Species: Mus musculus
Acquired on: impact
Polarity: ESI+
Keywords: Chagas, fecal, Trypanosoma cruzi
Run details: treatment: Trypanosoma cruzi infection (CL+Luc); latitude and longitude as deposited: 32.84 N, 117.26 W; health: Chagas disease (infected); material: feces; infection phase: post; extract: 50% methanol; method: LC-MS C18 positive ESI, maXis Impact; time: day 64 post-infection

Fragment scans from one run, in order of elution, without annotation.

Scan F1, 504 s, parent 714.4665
[99.0836,3]
[115.0795,2]
[117.0948,7]
[175.1351,6]
[186.1267,2]
[313.1985,3]
[331.2153,3]
[389.2574,3]
[477.2686,3]
[535.3075,3]
[593.3500,3]
[651.3887,3]
[709.4379,3]
[714.4663,100]

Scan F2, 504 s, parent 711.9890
[117.0944,84]
[175.1363,60]
[233.1790,48]
[313.1995,26]
[361.1823,34]
[389.2502,37]
[419.2229,28]
[707.9828,26]
[708.4779,100]
[708.7914,54]
[708.9793,69]
[709.1221,76]
[709.4526,64]
[709.7922,29]

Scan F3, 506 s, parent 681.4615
[87.0493,25]
[99.0833,37]
[103.0443,39]
[108.0917,24]
[117.0951,100]
[157.1237,46]
[175.1353,49]
[375.1988,30]
[433.2486,27]
[491.2833,34]
[549.3305,32]
[678.4390,41]
[679.4453,96]
[679.7738,97]

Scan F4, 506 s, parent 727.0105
[115.0787,24]
[117.0952,100]
[131.0734,36]
[157.1219,27]
[175.1366,83]
[177.1123,25]
[186.1267,27]
[233.1736,39]
[389.2499,26]
[391.2310,27]
[447.2954,28]
[623.3955,30]
[681.4415,37]
[725.4594,48]

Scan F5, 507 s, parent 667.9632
[117.0947,95]
[157.1262,40]
[175.1359,82]
[389.2155,47]
[389.2510,42]
[447.2578,40]
[505.2980,36]
[563.3381,34]
[621.3826,48]
[641.9311,54]
[664.7619,75]
[665.1009,100]
[665.4341,65]
[665.7726,35]

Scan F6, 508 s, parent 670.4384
[117.0572,3]
[117.0949,7]
[157.1250,2]
[175.1349,3]
[313.1992,3]
[389.2167,2]
[389.2505,3]
[447.2582,3]
[447.2883,3]
[505.3005,3]
[621.3817,3]
[641.4350,4]
[641.9375,3]
[670.4382,100]

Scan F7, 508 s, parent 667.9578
[117.0946,45]
[175.1342,45]
[389.2225,24]
[389.2434,23]
[447.2577,23]
[447.2901,26]
[563.3455,29]
[621.3810,24]
[641.4316,44]
[641.9352,32]
[664.7629,97]
[665.0975,100]
[665.4313,78]
[665.7688,42]

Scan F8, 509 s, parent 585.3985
[89.0626,48]
[117.0944,99]
[175.1357,100]
[313.1972,59]
[331.2084,75]
[371.2447,41]
[389.2491,98]
[437.2341,52]
[447.2937,91]
[448.2985,40]
[495.2828,40]
[549.3441,45]
[553.3193,71]
[582.3796,40]

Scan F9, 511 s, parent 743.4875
[103.0434,4]
[117.0952,6]
[157.1245,3]
[175.1357,4]
[186.1268,3]
[233.1762,3]
[389.2517,3]
[419.2287,3]
[447.2943,4]
[477.2709,3]
[535.3137,3]
[651.3918,4]
[709.4304,4]
[743.4860,100]

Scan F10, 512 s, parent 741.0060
[103.0428,22]
[115.0788,25]
[117.0945,100]
[157.1246,31]
[175.1340,49]
[186.1258,45]
[233.1769,48]
[313.1998,34]
[389.2531,31]
[447.2907,28]
[535.3076,32]
[593.3461,33]
[709.4322,26]
[737.4911,24]

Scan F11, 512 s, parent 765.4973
[117.0950,9]
[157.1066,4]
[157.1258,4]
[175.1350,7]
[186.1272,6]
[233.1771,5]
[389.2538,4]
[447.2903,4]
[563.3765,3]
[579.3315,3]
[637.3703,4]
[695.4221,3]
[753.4606,3]
[765.4974,100]

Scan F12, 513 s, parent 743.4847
[117.0941,7]
[157.1238,3]
[175.1358,6]
[186.1268,4]
[233.1756,3]
[389.2501,4]
[419.2252,3]
[447.2932,4]
[477.2662,3]
[505.3328,3]
[593.3498,3]
[651.3934,3]
[709.4348,3]
[743.4849,100]

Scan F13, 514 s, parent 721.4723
[103.0430,3]
[117.0942,6]
[157.1086,3]
[157.1231,3]
[175.1348,4]
[186.1264,3]
[389.2515,4]
[433.2417,2]
[447.2936,3]
[491.2838,3]
[549.3259,2]
[607.3628,4]
[665.4075,3]
[721.4722,100]

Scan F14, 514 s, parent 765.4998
[99.0839,6]
[117.0949,18]
[133.0865,3]
[157.1061,6]
[157.1263,3]
[175.1351,8]
[186.1262,5]
[233.1759,8]
[389.2518,8]
[447.2942,6]
[463.2468,5]
[505.3268,3]
[753.4570,4]
[765.4968,100]

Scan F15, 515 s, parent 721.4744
[117.0952,7]
[157.1061,2]
[175.1351,4]
[186.1268,2]
[233.1752,3]
[313.2012,3]
[389.2495,3]
[433.2444,4]
[447.2922,2]
[491.2841,3]
[549.3230,3]
[607.3696,3]
[665.4083,4]
[721.4734,100]

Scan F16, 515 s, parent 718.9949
[99.0841,28]
[103.0429,38]
[117.0947,100]
[157.1274,31]
[175.1360,75]
[233.1791,43]
[375.2018,42]
[389.2503,57]
[433.2378,40]
[447.2900,35]
[491.2869,29]
[549.3239,39]
[607.3694,54]
[665.4059,47]

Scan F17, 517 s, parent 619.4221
[87.0484,47]
[89.0645,38]
[115.0794,49]
[117.0946,100]
[133.0882,55]
[144.0803,42]
[175.1361,67]
[313.1969,50]
[331.2107,37]
[389.2565,68]
[447.2929,53]
[505.3367,58]
[539.3016,34]
[563.3716,35]

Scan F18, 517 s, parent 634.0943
[117.0942,79]
[157.1255,29]
[175.1351,57]
[233.1774,23]
[313.2001,36]
[331.2111,36]
[389.2534,100]
[390.2534,27]
[447.2935,70]
[448.2955,29]
[505.3380,60]
[506.3380,28]
[563.3760,49]
[621.4179,32]

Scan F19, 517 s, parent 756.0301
[87.0482,23]
[117.0946,100]
[157.1080,20]
[157.1239,41]
[175.1352,67]
[233.1744,31]
[389.2555,19]
[447.2938,31]
[505.3324,20]
[507.3146,23]
[565.3619,19]
[681.4373,40]
[739.4810,27]
[754.4810,26]

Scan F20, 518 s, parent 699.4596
[115.0790,3]
[117.0583,3]
[117.0945,5]
[157.1267,3]
[175.1353,5]
[186.1256,3]
[233.1764,4]
[389.2163,3]
[389.2512,4]
[447.2598,5]
[505.3239,3]
[563.3452,3]
[670.4578,3]
[699.4597,100]

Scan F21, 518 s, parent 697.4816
[115.0801,32]
[117.0590,40]
[117.0949,100]
[133.0899,30]
[157.1249,38]
[175.1370,65]
[233.1747,42]
[331.2111,26]
[389.2151,31]
[389.2524,42]
[447.2595,35]
[505.2994,41]
[670.4573,29]
[679.4255,31]

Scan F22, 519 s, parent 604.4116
[87.0496,68]
[99.0853,53]
[115.0791,53]
[117.0943,100]
[133.0898,62]
[175.1364,97]
[233.1783,61]
[389.2522,96]
[437.2360,54]
[447.2972,93]
[448.2966,60]
[505.3366,88]
[553.3209,62]
[563.3736,67]

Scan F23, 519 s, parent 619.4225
[117.0954,100]
[133.0900,40]
[157.1234,30]
[175.1356,54]
[233.1767,26]
[313.2031,27]
[389.2544,63]
[447.2967,83]
[481.2622,29]
[505.3295,28]
[539.2994,35]
[542.3370,32]
[563.3719,34]
[597.3558,31]

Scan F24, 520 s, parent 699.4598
[117.0582,2]
[117.0946,6]
[157.1079,2]
[175.1366,5]
[389.2499,3]
[447.2571,3]
[447.2871,3]
[505.2989,3]
[505.3331,3]
[563.3389,2]
[621.3810,3]
[670.4523,3]
[679.4192,3]
[699.4584,100]

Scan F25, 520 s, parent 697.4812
[99.0832,30]
[117.0948,100]
[175.1354,84]
[233.1763,43]
[331.2120,35]
[389.2177,32]
[389.2526,35]
[447.2561,38]
[447.2932,56]
[563.3391,38]
[621.3826,32]
[670.4556,36]
[670.9566,31]
[679.4296,35]

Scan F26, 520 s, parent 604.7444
[99.0839,42]
[115.0786,45]
[117.0942,100]
[133.0875,55]
[157.1062,43]
[175.1338,71]
[313.2007,69]
[331.2080,54]
[389.2545,76]
[437.2366,56]
[447.2927,94]
[505.3378,52]
[553.3165,73]
[563.3754,66]

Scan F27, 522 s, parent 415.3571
[123.0846,8]
[151.0787,100]
[152.0808,13]
[177.0943,10]
[191.1091,20]
[192.1132,4]

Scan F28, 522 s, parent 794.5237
[117.0943,6]
[157.1062,4]
[175.1357,6]
[186.1274,4]
[233.1762,4]
[389.2485,3]
[405.2099,3]
[447.2912,5]
[579.3371,3]
[637.3766,4]
[695.4161,4]
[753.4551,4]
[791.5106,3]
[794.5198,100]

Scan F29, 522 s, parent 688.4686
[99.0854,40]
[117.0965,93]
[157.1268,39]
[175.1358,98]
[233.1772,72]
[389.2510,59]
[433.2756,37]
[447.2961,65]
[549.3614,35]
[563.3693,38]
[607.4031,46]
[684.7787,100]
[685.1179,89]
[685.4565,58]

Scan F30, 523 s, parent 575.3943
[89.0633,46]
[117.0960,82]
[133.0881,58]
[175.1340,44]
[177.1146,31]
[313.1996,48]
[331.2127,47]
[389.2491,100]
[407.2312,34]
[447.2941,60]
[505.3340,77]
[523.3142,38]
[563.3723,45]
[573.4363,32]

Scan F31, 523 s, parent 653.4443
[87.0485,44]
[89.0647,84]
[115.0803,49]
[117.0954,97]
[133.0889,100]
[157.1252,46]
[175.1350,54]
[177.1168,61]
[233.1775,42]
[389.2419,62]
[447.2950,49]
[551.3404,42]
[650.0721,44]
[651.4233,55]

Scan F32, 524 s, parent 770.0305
[99.0844,36]
[103.0433,35]
[117.0955,100]
[157.1259,52]
[175.1366,88]
[186.1279,45]
[233.1773,51]
[389.2534,35]
[419.2265,33]
[447.2956,53]
[535.3107,34]
[563.3813,31]
[651.3931,31]
[767.4815,38]

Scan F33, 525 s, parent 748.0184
[99.0843,55]
[117.0954,97]
[157.1239,37]
[175.1360,100]
[233.1765,49]
[389.2500,49]
[433.2436,42]
[447.2894,70]
[491.2845,39]
[505.3326,38]
[665.4065,42]
[744.8474,53]
[745.1896,71]
[745.5170,65]

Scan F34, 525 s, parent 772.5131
[99.0848,3]
[117.0944,10]
[157.1077,4]
[157.1252,6]
[175.1359,8]
[186.1249,4]
[233.1782,3]
[389.2513,6]
[447.2955,5]
[505.3364,4]
[593.3511,4]
[651.3958,4]
[767.4712,4]
[772.5068,100]

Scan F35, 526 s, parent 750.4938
[103.0422,4]
[117.0943,7]
[175.1358,5]
[389.2491,4]
[433.2446,3]
[447.2939,5]
[491.2840,4]
[505.3378,3]
[665.4082,3]
[747.4851,9]
[747.8185,7]
[748.1497,6]
[748.4972,3]
[750.4938,100]

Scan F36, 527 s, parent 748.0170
[103.0422,36]
[117.0947,100]
[157.1250,54]
[175.1359,64]
[233.1738,44]
[389.2539,39]
[549.3233,41]
[607.3683,42]
[665.4044,48]
[744.5103,44]
[744.8456,85]
[745.1812,70]
[745.5126,80]
[745.8539,45]

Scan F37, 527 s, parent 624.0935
[89.0626,34]
[103.0419,33]
[115.0783,42]
[117.0945,62]
[133.0902,83]
[157.1256,37]
[175.1347,90]
[177.1141,50]
[233.1767,31]
[447.2880,43]
[505.3362,54]
[563.3743,44]
[621.4272,38]
[622.0240,100]

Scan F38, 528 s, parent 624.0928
[87.0485,40]
[117.0940,95]
[133.0883,45]
[175.1336,54]
[313.2000,33]
[389.2519,67]
[437.2357,33]
[447.2918,62]
[448.2976,30]
[505.3305,48]
[553.3248,30]
[611.3587,45]
[621.4217,36]
[622.0294,100]

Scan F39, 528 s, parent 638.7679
[115.0797,30]
[117.0948,100]
[133.0882,35]
[175.1352,48]
[177.1137,43]
[233.1763,42]
[331.2113,39]
[389.2531,56]
[447.2949,95]
[505.3385,45]
[539.3001,48]
[563.3751,59]
[597.3438,49]
[621.4239,39]

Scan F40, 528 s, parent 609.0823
[87.0489,42]
[99.0848,32]
[117.0944,100]
[133.0890,56]
[157.1264,43]
[175.1343,78]
[233.1805,47]
[389.2492,59]
[447.2865,45]
[505.3333,67]
[563.3754,55]
[606.0638,42]
[606.3880,40]
[606.7289,33]

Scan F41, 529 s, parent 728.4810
[99.0835,2]
[117.0578,2]
[117.0947,8]
[157.1064,3]
[157.1265,2]
[175.1353,6]
[233.1760,4]
[389.2169,3]
[389.2484,4]
[447.2870,5]
[505.2983,4]
[563.3423,4]
[679.4272,3]
[728.4808,100]

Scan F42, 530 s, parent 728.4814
[117.0581,3]
[117.0948,7]
[157.1069,3]
[175.1368,5]
[233.1771,4]
[389.2173,3]
[389.2504,5]
[447.2596,3]
[447.2856,3]
[505.3022,4]
[505.3287,3]
[621.3856,3]
[679.4233,3]
[728.4811,100]

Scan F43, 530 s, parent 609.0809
[89.0637,36]
[117.0943,76]
[133.0890,63]
[175.1353,100]
[177.1162,33]
[313.1998,47]
[389.2495,75]
[393.2094,44]
[447.2920,88]
[498.3127,36]
[505.3323,80]
[563.3757,58]
[564.3831,31]
[567.3374,54]

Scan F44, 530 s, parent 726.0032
[117.0585,41]
[117.0945,100]
[157.1062,33]
[157.1249,39]
[175.1349,81]
[233.1740,44]
[313.1970,30]
[389.2151,36]
[389.2481,46]
[447.2676,48]
[505.3010,38]
[563.3333,34]
[563.3657,34]
[679.4291,36]

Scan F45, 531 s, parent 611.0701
[117.0945,12]
[133.0899,6]
[175.1349,8]
[233.1776,5]
[331.2100,5]
[382.2287,5]
[389.2508,10]
[393.2100,10]
[447.2933,12]
[505.3335,10]
[506.3358,5]
[563.3721,7]
[567.3367,7]
[611.0690,100]

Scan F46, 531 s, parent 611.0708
[117.0955,12]
[133.0893,7]
[175.1368,9]
[331.2114,6]
[371.2403,6]
[389.2529,11]
[393.2064,7]
[440.2684,5]
[447.2933,16]
[469.2874,5]
[505.3346,10]
[563.3773,8]
[567.3354,9]
[611.0679,100]

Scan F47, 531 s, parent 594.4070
[89.0643,38]
[117.0949,71]
[133.0885,49]
[175.1367,45]
[233.1753,39]
[313.1978,41]
[331.2119,49]
[349.1844,50]
[389.2461,85]
[447.2921,100]
[505.3321,56]
[563.3728,83]
[581.3552,44]
[592.3806,42]

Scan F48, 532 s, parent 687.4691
[87.0489,41]
[89.0641,59]
[99.0853,46]
[117.0950,91]
[133.0887,100]
[175.1353,57]
[177.1157,47]
[233.1771,33]
[419.2650,28]
[477.2933,31]
[505.3319,30]
[667.4141,29]
[684.4458,41]
[685.4484,26]

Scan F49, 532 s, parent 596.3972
[99.0850,6]
[117.0943,10]
[133.0889,8]
[175.1357,7]
[313.2015,6]
[349.1853,7]
[389.2510,11]
[447.2900,19]
[448.2965,5]
[476.2952,7]
[505.3293,11]
[563.3711,8]
[581.3553,7]
[596.3919,100]

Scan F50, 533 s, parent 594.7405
[117.0948,96]
[133.0900,45]
[175.1354,38]
[177.1151,30]
[331.2115,31]
[349.1835,57]
[389.2541,81]
[407.2244,33]
[447.2928,81]
[505.3306,100]
[523.3109,35]
[563.3719,50]
[581.3539,43]
[592.1317,31]

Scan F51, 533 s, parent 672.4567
[87.0489,6]
[89.0646,6]
[99.0847,6]
[117.0940,11]
[133.0894,10]
[157.1250,6]
[175.1358,12]
[177.1136,8]
[233.1763,5]
[447.2924,5]
[637.4116,5]
[669.4486,24]
[669.9534,10]
[670.4561,100]

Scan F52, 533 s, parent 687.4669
[89.0642,58]
[115.0796,63]
[117.0950,100]
[133.0880,70]
[157.1284,56]
[175.1348,78]
[177.1156,36]
[389.2518,53]
[447.2921,45]
[563.3796,37]
[621.4174,37]
[629.7619,47]
[630.0921,37]
[685.2061,41]

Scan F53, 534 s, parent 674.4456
[81.0372,6]
[89.0642,9]
[99.0850,7]
[115.0788,7]
[117.0951,13]
[133.0892,13]
[175.1365,8]
[177.1156,9]
[637.4128,7]
[651.4287,6]
[670.9587,63]
[671.4606,34]
[671.9626,11]
[674.4430,100]

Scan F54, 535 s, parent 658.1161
[87.0476,44]
[89.0654,40]
[115.0795,40]
[117.0948,91]
[133.0891,100]
[157.1250,53]
[175.1342,81]
[177.1140,44]
[405.2457,34]
[447.2866,43]
[449.2702,38]
[505.3348,39]
[563.3762,36]
[653.4055,37]

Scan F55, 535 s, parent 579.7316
[99.0852,27]
[117.0946,50]
[133.0894,59]
[175.1379,48]
[177.1143,27]
[313.2007,47]
[331.2094,39]
[363.1984,28]
[371.2399,34]
[389.2517,97]
[447.2929,100]
[505.3352,63]
[537.3257,35]
[563.3786,34]

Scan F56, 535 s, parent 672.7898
[87.0476,7]
[89.0639,9]
[115.0787,9]
[117.0952,13]
[133.0886,12]
[144.0809,7]
[175.1360,18]
[177.1128,7]
[447.2916,13]
[641.3760,7]
[669.4407,16]
[669.9528,8]
[670.4578,100]
[670.9579,65]

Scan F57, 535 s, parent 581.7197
[117.0938,8]
[175.1361,7]
[233.1754,5]
[299.1407,36]
[300.1440,5]
[331.2118,6]
[363.1987,6]
[389.2516,19]
[396.2471,5]
[447.2946,15]
[454.2823,6]
[505.3363,11]
[563.3769,8]
[581.7172,100]

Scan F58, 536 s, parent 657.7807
[87.0489,38]
[117.0950,98]
[133.0896,100]
[157.1264,38]
[175.1370,84]
[233.1784,37]
[389.2503,37]
[447.2933,51]
[505.3366,36]
[535.3452,33]
[549.3593,31]
[563.3737,32]
[655.4322,41]
[655.9364,33]

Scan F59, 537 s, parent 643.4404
[87.0488,32]
[89.0651,37]
[99.0849,48]
[115.0787,32]
[117.0952,100]
[133.0887,70]
[157.1264,34]
[175.1351,61]
[177.1161,55]
[447.2911,53]
[477.3096,34]
[623.3987,34]
[640.0839,51]
[640.4199,50]

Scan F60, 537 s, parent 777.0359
[115.0778,32]
[117.0945,100]
[157.1263,40]
[175.1354,87]
[233.1780,45]
[375.2008,35]
[389.2536,44]
[447.2903,52]
[491.2857,33]
[505.3363,38]
[549.3244,32]
[563.3740,38]
[665.4066,31]
[723.4509,37]

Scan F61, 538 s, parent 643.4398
[87.0480,35]
[89.0647,42]
[99.0832,28]
[115.0773,28]
[117.0944,100]
[133.0895,76]
[157.1252,26]
[175.1354,36]
[177.1144,43]
[233.1761,29]
[389.2504,38]
[447.2926,43]
[505.3315,37]
[563.3742,33]

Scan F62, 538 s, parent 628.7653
[89.0646,46]
[115.0794,45]
[117.0946,100]
[133.0880,81]
[157.1254,44]
[175.1344,37]
[233.1753,39]
[389.2503,39]
[447.2896,68]
[505.3324,39]
[507.3121,50]
[625.4031,69]
[625.7463,59]
[626.4063,43]

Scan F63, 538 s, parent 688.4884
[108.0897,23]
[115.0785,38]
[117.0941,100]
[157.1262,58]
[175.1350,69]
[233.1779,48]
[313.1996,26]
[389.2518,56]
[447.2942,79]
[505.3344,60]
[563.3731,39]
[621.4160,47]
[679.4564,33]
[685.2149,23]

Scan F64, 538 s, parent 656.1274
[117.0946,100]
[133.0890,44]
[157.1245,37]
[175.1347,56]
[233.1753,37]
[313.1987,49]
[389.2494,74]
[447.2931,98]
[505.3318,62]
[563.3748,65]
[621.4226,47]
[630.4125,37]
[654.0859,47]
[654.4238,76]

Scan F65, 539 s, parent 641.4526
[99.0838,35]
[115.0790,40]
[117.0952,100]
[133.0895,56]
[175.1340,54]
[177.1146,43]
[233.1766,41]
[389.2478,75]
[447.2917,83]
[491.3044,37]
[505.3357,58]
[563.3718,42]
[621.4188,53]
[639.4022,41]

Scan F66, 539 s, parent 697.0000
[115.0790,37]
[117.0944,100]
[157.1075,31]
[157.1249,40]
[175.1356,77]
[233.1767,35]
[313.1980,35]
[389.2511,67]
[447.2948,91]
[505.3340,70]
[506.3367,27]
[563.3758,61]
[621.4175,59]
[679.4623,32]

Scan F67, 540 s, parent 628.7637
[87.0493,29]
[89.0639,41]
[99.0849,37]
[117.0952,100]
[133.0892,66]
[157.1251,29]
[175.1365,67]
[177.1145,30]
[233.1764,31]
[389.2484,51]
[393.2106,30]
[447.2910,53]
[505.3336,52]
[625.3798,43]

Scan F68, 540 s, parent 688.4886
[87.0482,35]
[99.0843,43]
[115.0789,30]
[117.0949,100]
[157.1244,30]
[175.1350,82]
[233.1763,44]
[389.2511,87]
[447.2920,92]
[448.2943,25]
[505.3357,64]
[563.3734,59]
[621.4218,36]
[679.4644,36]

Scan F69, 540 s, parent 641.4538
[117.0947,100]
[133.0891,35]
[157.1255,40]
[175.1356,50]
[389.2511,66]
[437.2403,39]
[447.2927,88]
[505.3334,55]
[553.3247,33]
[563.3779,63]
[611.3619,53]
[621.4197,53]
[639.4092,66]
[639.7465,59]

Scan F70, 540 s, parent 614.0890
[117.0946,51]
[133.0894,31]
[157.1266,29]
[175.1356,34]
[313.2009,22]
[389.2505,36]
[447.2897,45]
[505.3331,23]
[563.3804,21]
[610.7352,26]
[611.0737,26]
[611.3903,100]
[611.8905,73]
[612.3903,22]

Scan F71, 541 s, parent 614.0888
[87.0479,35]
[99.0848,34]
[115.0797,33]
[117.0947,100]
[133.0888,46]
[175.1342,53]
[177.1153,45]
[389.2493,50]
[447.2891,63]
[505.3305,44]
[563.3698,33]
[611.3908,92]
[611.8954,60]
[612.3910,36]

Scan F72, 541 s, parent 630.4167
[117.0947,13]
[175.1359,10]
[223.0658,17]
[225.0440,9]
[285.0124,9]
[299.0630,17]
[355.0719,38]
[356.0705,15]
[359.0279,8]
[371.1006,8]
[389.2512,16]
[447.2921,13]
[505.3340,11]
[630.4167,100]

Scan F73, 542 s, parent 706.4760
[89.0636,55]
[99.0846,34]
[115.0789,36]
[117.0948,78]
[133.0887,71]
[157.1263,29]
[166.0912,22]
[175.1362,56]
[177.1150,52]
[233.1765,33]
[349.1846,25]
[649.1059,24]
[697.4337,26]
[706.4668,100]

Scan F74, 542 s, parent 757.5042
[99.0843,3]
[117.0947,13]
[157.1257,5]
[175.1358,7]
[186.1265,4]
[233.1770,6]
[389.2528,6]
[447.2915,8]
[505.3329,6]
[563.3731,5]
[621.4141,4]
[679.4256,4]
[737.4739,4]
[757.5021,100]

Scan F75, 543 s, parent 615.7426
[117.0947,15]
[133.0887,7]
[175.1362,8]
[177.1158,4]
[313.2010,5]
[349.1846,5]
[389.2472,14]
[407.2251,5]
[418.2553,5]
[447.2900,18]
[476.2963,5]
[505.3312,12]
[563.3746,9]
[615.7400,100]

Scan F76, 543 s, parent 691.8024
[87.0479,33]
[99.0844,40]
[115.0793,44]
[117.0948,100]
[133.0894,69]
[157.1261,28]
[175.1364,73]
[177.1159,38]
[233.1776,31]
[389.2517,39]
[447.2907,46]
[505.3351,43]
[563.3754,28]
[688.7835,27]

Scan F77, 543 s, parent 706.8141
[89.0634,38]
[99.0837,47]
[115.0790,33]
[117.0949,100]
[133.0896,59]
[144.0801,26]
[166.0932,27]
[175.1362,60]
[177.1149,23]
[233.1778,28]
[437.2375,22]
[447.2880,34]
[563.3786,27]
[649.0986,30]

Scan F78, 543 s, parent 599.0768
[89.0643,50]
[117.0943,69]
[133.0887,39]
[157.1231,33]
[175.1359,65]
[177.1148,43]
[305.1581,31]
[331.2104,43]
[363.2021,31]
[389.2509,100]
[447.2968,77]
[505.3324,62]
[537.3273,44]
[563.3810,44]

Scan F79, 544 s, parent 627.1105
[117.0946,31]
[175.1362,21]
[223.0647,45]
[285.0114,43]
[299.0642,48]
[355.0699,97]
[356.0717,33]
[359.0287,31]
[389.2516,33]
[447.2922,27]
[505.3352,26]
[624.7365,100]
[625.0717,82]
[625.4028,66]

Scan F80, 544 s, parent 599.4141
[117.0942,100]
[133.0891,51]
[157.1257,34]
[175.1363,63]
[177.1148,32]
[313.2003,38]
[363.2005,44]
[389.2528,98]
[421.2401,36]
[447.2926,94]
[505.3349,62]
[563.3797,62]
[595.3688,62]
[596.3878,43]

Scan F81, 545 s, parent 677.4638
[89.0642,49]
[99.0854,47]
[115.0796,35]
[117.0942,100]
[133.0891,96]
[157.1248,36]
[175.1364,77]
[177.1153,52]
[405.2458,37]
[463.2912,31]
[551.3425,33]
[667.4299,42]
[674.1095,35]
[674.4385,32]

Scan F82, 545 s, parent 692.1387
[87.0491,28]
[99.0846,38]
[115.0797,44]
[117.0950,100]
[133.0893,81]
[144.0792,27]
[175.1352,65]
[233.1761,40]
[389.2490,45]
[433.2746,27]
[447.2944,40]
[505.3355,40]
[563.3792,35]
[621.4185,31]

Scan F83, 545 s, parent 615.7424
[115.0790,8]
[117.0954,15]
[133.0900,7]
[175.1359,11]
[313.2008,7]
[331.2065,8]
[349.1851,9]
[389.2508,17]
[447.2906,19]
[505.3270,13]
[534.3323,6]
[563.3726,9]
[581.3484,9]
[615.7414,100]

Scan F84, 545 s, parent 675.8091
[89.0652,41]
[99.0833,39]
[115.0789,41]
[117.0952,100]
[133.0891,92]
[175.1349,56]
[177.1147,54]
[233.1776,29]
[405.2476,32]
[435.2558,35]
[477.3043,35]
[579.3732,35]
[609.3857,32]
[674.1049,30]

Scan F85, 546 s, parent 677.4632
[87.0487,35]
[89.0639,40]
[99.0840,49]
[117.0941,100]
[133.0894,91]
[157.1243,39]
[175.1357,60]
[177.1148,53]
[233.1769,32]
[389.2554,33]
[405.2453,29]
[447.2914,39]
[463.2856,34]
[674.4498,40]

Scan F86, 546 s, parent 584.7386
[99.0845,43]
[115.0787,33]
[117.0956,48]
[133.0883,46]
[157.1261,35]
[175.1347,53]
[301.1568,61]
[313.2010,33]
[389.2535,100]
[432.2729,37]
[447.2933,87]
[461.2930,32]
[505.3347,68]
[506.3387,36]

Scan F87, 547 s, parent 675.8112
[87.0493,46]
[89.0647,43]
[99.0852,61]
[115.0794,43]
[117.0942,100]
[133.0887,91]
[157.1267,57]
[175.1357,83]
[177.1156,72]
[233.1757,44]
[389.2555,60]
[447.2892,56]
[505.3374,51]
[621.4171,39]

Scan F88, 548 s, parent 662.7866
[87.0489,28]
[89.0635,47]
[115.0790,42]
[117.0945,100]
[133.0889,76]
[157.1242,28]
[175.1361,59]
[177.1163,48]
[233.1766,26]
[447.2910,35]
[505.3312,28]
[563.3734,29]
[593.3856,26]
[651.4282,27]

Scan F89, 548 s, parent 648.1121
[89.0646,65]
[99.0848,49]
[115.0790,53]
[117.0947,100]
[133.0878,72]
[175.1348,75]
[177.1144,43]
[233.1775,42]
[389.2506,39]
[405.2455,44]
[447.2896,42]
[449.2710,35]
[645.0967,48]
[645.4223,36]

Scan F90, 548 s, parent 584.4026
[117.0945,79]
[175.1356,57]
[313.1972,44]
[331.2093,44]
[377.2158,36]
[389.2515,80]
[403.2539,29]
[435.2560,37]
[447.2919,100]
[493.2999,43]
[505.3321,66]
[551.3422,30]
[563.3740,33]
[582.3702,37]

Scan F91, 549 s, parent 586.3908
[117.0953,17]
[133.0889,6]
[157.1070,6]
[175.1351,9]
[301.1562,13]
[371.2395,5]
[389.2519,11]
[447.2949,14]
[461.2924,7]
[493.3013,5]
[505.3344,9]
[551.3393,6]
[563.3780,7]
[586.3889,100]
